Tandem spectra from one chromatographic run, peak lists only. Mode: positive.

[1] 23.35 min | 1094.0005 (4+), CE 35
1419.728:100 1419.054:42 1414.208:18 1413.456:23 1410.480:12 1382.440:20 1381.705:31 1376.397:10 1375.724:17 1370.122:12 1367.019:12 1065.073:31 1061.010:14 1060.366:23 1057.986:13 1056.443:16 1053.332:18 1028.021:9

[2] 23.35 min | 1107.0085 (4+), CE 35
1437.778:100 1432.177:20 1419.566:12 1400.202:42 1394.465:26 1388.482:9 1366.407:6 1362.787:6 1078.748:25 1074.311:32 1071.674:14 1069.823:13 1067.373:15 1065.685:8 1063.011:9 1061.057:7 1050.669:6 1046.150:6

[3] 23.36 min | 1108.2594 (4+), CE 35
1438.611:100 1437.932:19 1432.597:11 1401.365:6 1400.641:41 1395.084:15 1389.602:5 1383.533:5 1348.983:6 1078.993:27 1074.772:40 1072.065:14 1070.828:7 1070.115:13 1067.808:7 1065.727:10 1063.461:10 1037.542:5

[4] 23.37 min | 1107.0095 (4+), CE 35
1437.876:100 1432.060:17 1400.122:30 1395.356:5 1394.373:7 1388.479:9 1384.591:4 1381.180:7 1362.486:4 1078.637:22 1074.319:44 1071.457:11 1069.971:14 1067.329:15 1065.443:7 1062.929:8 1045.992:7 1041.409:4

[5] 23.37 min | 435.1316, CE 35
417.147:5 273.095:100

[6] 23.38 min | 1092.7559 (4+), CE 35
1419.207:100 1418.567:7 1413.608:19 1412.917:13 1410.059:6 1381.503:35 1375.485:9 1369.765:10 1364.317:10 1064.712:25 1060.231:26 1057.715:12 1055.910:10 1053.359:14 1051.505:6 1031.777:8 1029.579:6 1027.801:7

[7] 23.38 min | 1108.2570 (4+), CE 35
1439.091:24 1438.421:100 1432.675:13 1426.781:12 1419.944:8 1400.677:43 1395.053:18 1383.937:10 1344.060:6 1079.175:33 1074.761:37 1072.291:21 1070.519:28 1067.771:14 1066.036:9 1063.657:9 1058.792:6 1046.334:8

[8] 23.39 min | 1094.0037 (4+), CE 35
1420.018:61 1419.338:100 1413.791:27 1401.280:6 1382.229:28 1381.561:46 1376.206:25 1365.123:7 1065.332:21 1064.729:19 1060.748:32 1058.117:9 1057.372:7 1056.276:21 1053.618:15 1051.983:6 1049.084:10 1032.515:11

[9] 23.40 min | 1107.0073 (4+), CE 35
1437.950:100 1437.333:24 1431.944:21 1425.982:8 1419.563:8 1400.034:45 1394.284:37 1388.452:14 1382.924:8 1369.283:8 1078.601:46 1074.367:47 1071.645:12 1070.029:27 1067.430:14 1065.436:10 1062.797:13 1045.954:10

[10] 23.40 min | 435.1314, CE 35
273.068:100

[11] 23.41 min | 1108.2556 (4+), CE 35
1439.010:38 1438.368:100 1433.195:9 1432.441:14 1426.404:7 1420.231:9 1401.342:7 1400.600:35 1394.930:15 1388.951:14 1079.241:34 1074.795:56 1072.170:15 1070.784:9 1070.129:10 1067.771:19 1065.724:8 1046.511:8

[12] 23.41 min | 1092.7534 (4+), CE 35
1419.328:49 1418.695:100 1412.939:15 1407.311:11 1386.119:8 1381.945:7 1381.138:69 1375.614:28 1374.856:9 1369.813:10 1358.942:10 1064.568:41 1059.971:49 1057.529:23 1055.658:32 1053.036:17 1051.458:20 1032.426:12

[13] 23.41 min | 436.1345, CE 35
274.088:100 273.073:43

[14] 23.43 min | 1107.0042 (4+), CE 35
1438.132:100 1432.292:17 1419.775:6 1402.598:4 1400.324:51 1394.897:9 1389.294:10 1366.686:6 1362.812:7 1078.720:31 1074.285:23 1071.718:5 1070.048:16 1067.684:7 1063.042:8 1058.648:5 1050.518:5 1046.149:8

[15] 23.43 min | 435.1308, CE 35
273.050:100

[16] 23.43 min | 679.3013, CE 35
661.194:3 647.189:100 643.105:8 629.209:12 619.202:2 611.138:5 603.164:4 522.136:32 508.118:8 490.173:14 464.173:15 401.186:4 337.197:2 315.166:3

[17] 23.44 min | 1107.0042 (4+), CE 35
1437.488:100 1432.468:7 1431.606:15 1427.974:6 1425.768:13 1399.634:10 1393.915:15 1382.992:5 1380.688:6 1347.692:10 1328.384:5 1078.408:39 1074.209:12 1073.559:9 1069.752:12 1066.922:9 1045.623:8 1035.932:5

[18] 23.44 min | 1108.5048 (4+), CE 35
1438.668:100 1433.357:6 1432.575:12 1427.192:6 1401.348:24 1400.659:22 1395.957:5 1395.104:15 1389.428:5 1079.242:21 1075.067:37 1072.536:13 1070.796:11 1070.039:4 1068.363:5 1067.616:6 1066.079:5 1063.704:10

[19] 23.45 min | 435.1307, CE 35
273.079:100

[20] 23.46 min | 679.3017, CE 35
661.116:2 647.154:100 643.202:7 629.167:12 619.237:3 611.219:5 603.221:4 587.308:2 522.123:33 508.076:9 490.120:11 464.275:15 401.195:6 315.156:2

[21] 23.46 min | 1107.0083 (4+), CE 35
1438.729:9 1438.002:100 1432.323:27 1426.346:7 1420.451:10 1419.382:6 1400.716:39 1400.018:22 1394.399:21 1078.709:34 1074.616:25 1073.968:17 1071.773:14 1070.197:19 1067.649:16 1065.705:11 1063.530:7 1050.572:9

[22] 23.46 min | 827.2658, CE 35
809.057:13 794.534:5 752.403:5 706.964:7 680.958:27 664.988:7 663.143:10 646.909:5 610.981:7 561.113:6 557.032:4 519.149:12 489.032:6 473.190:4 465.071:19 449.193:12 345.149:18 303.092:100

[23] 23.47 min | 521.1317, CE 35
503.021:13 485.012:8 383.094:3 381.143:8 339.192:5 315.045:10 297.181:5 273.081:100 195.097:3 153.033:3

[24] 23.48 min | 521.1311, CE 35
503.104:12 484.955:7 383.045:2 381.093:7 339.118:5 315.175:8 297.152:5 273.052:100 195.126:3 153.023:4

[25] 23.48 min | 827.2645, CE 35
808.911:16 723.142:4 707.126:6 680.952:29 665.187:9 663.095:14 610.917:8 561.104:7 557.148:4 519.183:13 491.088:4 489.132:6 465.190:22 449.108:12 447.055:6 369.234:5 345.199:15 303.060:100

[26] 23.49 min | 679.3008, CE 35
661.012:3 647.167:100 643.239:7 629.172:13 619.247:2 611.245:6 603.290:6 522.136:29 508.033:8 490.228:13 464.161:16 401.211:4

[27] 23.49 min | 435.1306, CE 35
273.057:100

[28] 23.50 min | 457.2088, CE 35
448.227:4 440.338:9 438.927:100 438.314:7 421.045:18 413.117:4 403.072:4 300.841:2 295.324:4 209.118:18 191.176:20

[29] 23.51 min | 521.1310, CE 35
503.062:14 485.145:8 383.107:3 381.121:6 339.198:5 315.065:9 297.256:5 273.118:100 195.036:3 153.087:4

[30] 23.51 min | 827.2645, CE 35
809.080:12 795.187:4 707.175:6 680.991:41 664.975:9 663.222:12 611.053:8 561.191:10 557.048:5 519.070:17 490.927:4 489.130:5 465.129:25 449.002:18 447.099:5 369.065:6 345.129:17 303.059:100

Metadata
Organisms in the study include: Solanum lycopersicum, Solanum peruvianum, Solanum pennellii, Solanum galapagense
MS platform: LTQ-FT (Thermo Fisher Scientific)
Sample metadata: tissue: fruit; organism: Solanum lycopersicum; cultivar: Micro-Tom
Data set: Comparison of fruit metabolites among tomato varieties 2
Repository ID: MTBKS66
